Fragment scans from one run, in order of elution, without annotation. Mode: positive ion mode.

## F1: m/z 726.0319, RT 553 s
Ion m/z	RA
117.0925	100
157.1064	29
175.1365	67
186.1271	52
215.1476	27
233.1786	39
313.2038	28
331.2127	22
371.2484	21
389.2577	71
447.3002	82
505.3416	77
563.3851	62
621.4285	47
679.4700	46
723.4022	42
724.4095	21
724.4792	99

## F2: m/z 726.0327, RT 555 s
Ion m/z	RA
99.0816	26
117.0925	100
157.1070	58
175.1353	75
186.1268	56
233.1789	49
313.2032	30
331.2141	30
389.2574	80
390.2610	23
447.3006	93
505.3421	91
563.3837	76
564.3896	25
621.4266	65
679.4684	47
723.4060	39
724.4791	57

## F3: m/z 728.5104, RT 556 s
Ion m/z	RA
115.0775	1
117.0925	4
157.1062	2
157.1218	1
175.1356	2
186.1276	2
233.1796	2
313.2036	2
331.2156	2
337.1115	2
371.2462	1
389.2588	4
447.2996	4
505.3424	4
563.3822	3
621.4272	3
679.4697	2
728.5103	100

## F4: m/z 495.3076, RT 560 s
Ion m/z	RA
85.1024	5
242.2873	10
336.8039	8
495.3068	100

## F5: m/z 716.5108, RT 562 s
Ion m/z	RA
115.0764	14
117.0932	3
173.1206	2
175.1356	3
311.1863	3
337.1071	2
387.2396	6
389.2551	3
445.2850	5
447.2998	2
503.3271	3
505.3411	3
690.4894	4
690.9875	4
713.4859	100
713.9865	93
714.4899	38
714.9865	10

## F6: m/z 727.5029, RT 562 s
Ion m/z	RA
115.0770	6
117.0910	3
157.1104	2
175.1323	2
185.1189	3
337.1097	4
371.2470	2
387.2425	6
445.2808	3
447.2997	4
505.3436	3
563.3889	3
679.4703	3
724.4039	8
725.4079	4
725.5114	8
725.8422	11
727.5004	100

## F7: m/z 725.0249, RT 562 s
Ion m/z	RA
99.0827	18
115.0767	55
117.0922	32
157.1254	16
175.1364	17
233.1774	20
337.1108	15
387.2425	16
389.2579	15
445.2847	15
447.3047	23
503.3286	13
505.3481	15
563.3839	21
621.4303	22
667.3369	22
679.4674	19
723.4073	100

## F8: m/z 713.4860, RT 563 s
Ion m/z	RA
87.0453	6
115.0767	3
117.0914	2
175.1363	2
200.1245	2
203.1324	2
341.1972	1
389.2569	2
417.2511	2
447.2965	2
475.2949	2
505.3395	2
563.3850	3
621.4252	1
679.4707	2
690.4815	4
690.9859	2
713.4854	100

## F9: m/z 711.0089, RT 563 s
Ion m/z	RA
87.0445	46
117.0933	19
157.1247	13
175.1360	14
200.1255	15
203.1331	20
337.1104	23
365.1407	100
366.1455	51
417.2534	12
505.3406	18
563.3815	15
621.4304	11
679.4667	13
690.4831	24
690.9814	16
707.5097	12
709.4780	13

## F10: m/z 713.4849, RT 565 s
Ion m/z	RA
87.0450	5
99.0813	2
115.0761	2
117.0922	2
157.1252	1
203.1315	2
389.2548	2
447.2978	2
475.2923	2
505.3424	2
533.3362	2
563.3821	2
621.4244	2
679.4658	2
690.4769	3
690.9827	3
691.4908	2
713.4855	100

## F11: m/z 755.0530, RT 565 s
Ion m/z	RA
117.0921	93
157.1066	45
157.1213	28
175.1356	97
184.0761	31
186.1269	62
215.1481	32
233.1792	42
331.2110	28
389.2557	80
447.2980	95
505.3411	100
563.3839	77
564.3856	24
621.4272	70
679.4686	38
680.4728	27
737.5118	42

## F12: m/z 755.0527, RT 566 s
Ion m/z	RA
117.0922	100
157.1062	36
157.1239	38
175.1357	75
186.1277	64
215.1479	30
233.1797	51
331.2131	33
389.2555	76
447.3007	96
448.3011	26
505.3431	87
563.3842	73
564.3878	28
621.4266	59
622.4286	26
679.4720	61
737.5131	50

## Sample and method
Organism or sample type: Homo sapiens
MS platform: maXis
Preparation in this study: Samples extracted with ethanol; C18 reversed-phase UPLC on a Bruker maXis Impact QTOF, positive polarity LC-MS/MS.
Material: oral cavity swab
Clinical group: healthy late preterm infant
Method: C18 RP-UPLC maXis Impact positive mode
MassIVE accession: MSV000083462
